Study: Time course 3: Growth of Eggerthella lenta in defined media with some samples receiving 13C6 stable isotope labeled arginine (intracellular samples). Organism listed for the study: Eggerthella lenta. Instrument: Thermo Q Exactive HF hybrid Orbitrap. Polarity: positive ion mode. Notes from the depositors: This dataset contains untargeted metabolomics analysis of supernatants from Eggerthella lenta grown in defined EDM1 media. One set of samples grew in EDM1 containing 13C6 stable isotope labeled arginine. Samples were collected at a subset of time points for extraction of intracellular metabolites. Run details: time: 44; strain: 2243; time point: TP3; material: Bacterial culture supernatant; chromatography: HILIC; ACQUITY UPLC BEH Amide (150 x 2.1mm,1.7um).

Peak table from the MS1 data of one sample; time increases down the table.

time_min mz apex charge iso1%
1.11 141.0912 2.4e5 - -
1.11 214.9771 2.1e5 - -
1.11 209.1540 1.8e5 - -
1.12 128.1072 7.4e5 - -
1.12 330.3008 6.5e5 - -
1.12 117.0912 5.9e5 - -
1.12 73.0649 5.9e5 - -
1.12 170.1177 5.7e5 - -
1.12 97.0650 4.8e5 - -
1.12 99.5124 4.5e5 - -
1.12 163.9908 4.1e5 - -
1.12 99.0138 4.0e5 - -
1.12 178.1076 3.9e5 - -
1.12 87.0042 3.6e5 - -
1.12 115.0755 3.5e5 - -
1.12 84.0809 3.4e5 - -
1.12 184.5400 3.3e5 - -
1.12 549.0664 2.4e5 - -
1.12 100.5101 2.4e5 - -
1.12 182.1907 2.1e5 - -
1.12 182.9400 1.5e5 - -
1.13 230.1756 6.4e5 - -
1.13 124.0871 6.3e5 - -
1.13 212.1650 5.9e5 - -
1.13 130.1593 5.5e5 - -
1.13 111.0442 5.1e5 - -
1.13 182.9950 4.8e5 - -
1.13 154.9905 4.3e5 - -
1.13 137.0002 4.1e5 - -
1.13 97.5145 4.0e5 - -
1.13 111.0204 3.9e5 - -
1.13 286.2744 3.7e5 - -
1.13 184.1337 3.5e5 - -
1.13 128.0707 2.9e5 - -
1.13 185.9836 2.8e5 - -
1.13 316.3214 2.8e5 - -
1.13 228.1601 2.7e5 - -
1.13 95.0492 2.4e5 - -
1.13 119.0719 2.3e5 - -
1.13 196.1801 2.1e5 - -
1.13 208.1700 1.7e5 - -
1.13 77.0374 1.7e5 - -
1.13 144.9572 1.6e5 - -
1.13 137.9879 1.5e5 - -
1.14 210.0589 6.5e5 - -
1.14 223.1547 4.9e5 - -
1.14 198.0525 4.4e5 - -
1.14 195.1574 3.9e5 - -
1.14 112.0759 2.4e5 - -
1.15 498.8040 1.5e5 - -
1.16 186.1128 1.6e5 - -
1.16 78.0423 1.0e5 - -
1.16 214.1495 5.1e5 - -
1.16 336.3264 1.2e5 - -
1.16 148.1333 1.2e5 - -
1.16 89.1074 1.2e5 - -
1.16 370.3068 1.2e5 - -
1.16 537.7272 1.1e5 - -
1.16 173.9850 1.0e5 - -
1.16 113.0710 8.3e4 - -
1.17 214.0706 5.3e5 - -
1.17 325.2488 5.1e5 - -
1.17 144.9888 3.5e5 - -
1.17 129.9588 3.1e5 - -
1.17 120.0810 2.9e5 - -
1.17 213.2120 2.8e5 - -
1.17 170.0272 2.4e5 - -
1.17 144.9771 2.4e5 - -
1.17 120.0657 2.4e5 - -
1.17 216.1599 2.4e5 - -
1.17 501.8071 1.9e5 - -
1.17 252.9730 1.6e5 - -
1.17 248.8629 1.5e5 - -
1.17 127.9795 1.5e5 - -
1.17 147.9776 1.3e5 - -
1.17 390.7977 1.3e5 - -
1.17 136.0620 1.2e5 - -
1.17 276.8973 1.2e5 - -
1.17 160.9696 1.1e5 - -
1.17 144.0657 1.1e5 - -
1.17 356.0444 1.0e5 - -
1.17 104.0706 9.6e4 - -
1.17 393.7948 9.0e4 - -
1.17 84.0445 8.5e4 - -
1.17 234.9563 7.8e4 - -
1.17 158.9981 6.4e4 - -
1.18 172.9566 6.4e5 - -
1.18 355.8765 4.8e5 - -
1.18 97.0649 4.5e5 - -
1.18 378.8136 2.7e5 - -
1.18 182.1540 2.6e5 - -
1.18 224.2008 2.6e5 - -
1.18 115.0868 2.1e5 - -
1.18 394.9080 2.0e5 - -
1.18 182.9977 1.8e5 - -
1.18 235.9138 1.7e5 - -
1.18 373.8874 1.6e5 - -
1.18 233.9152 1.5e5 - -
1.18 144.9913 1.3e5 - -
1.18 182.9689 1.1e5 - -
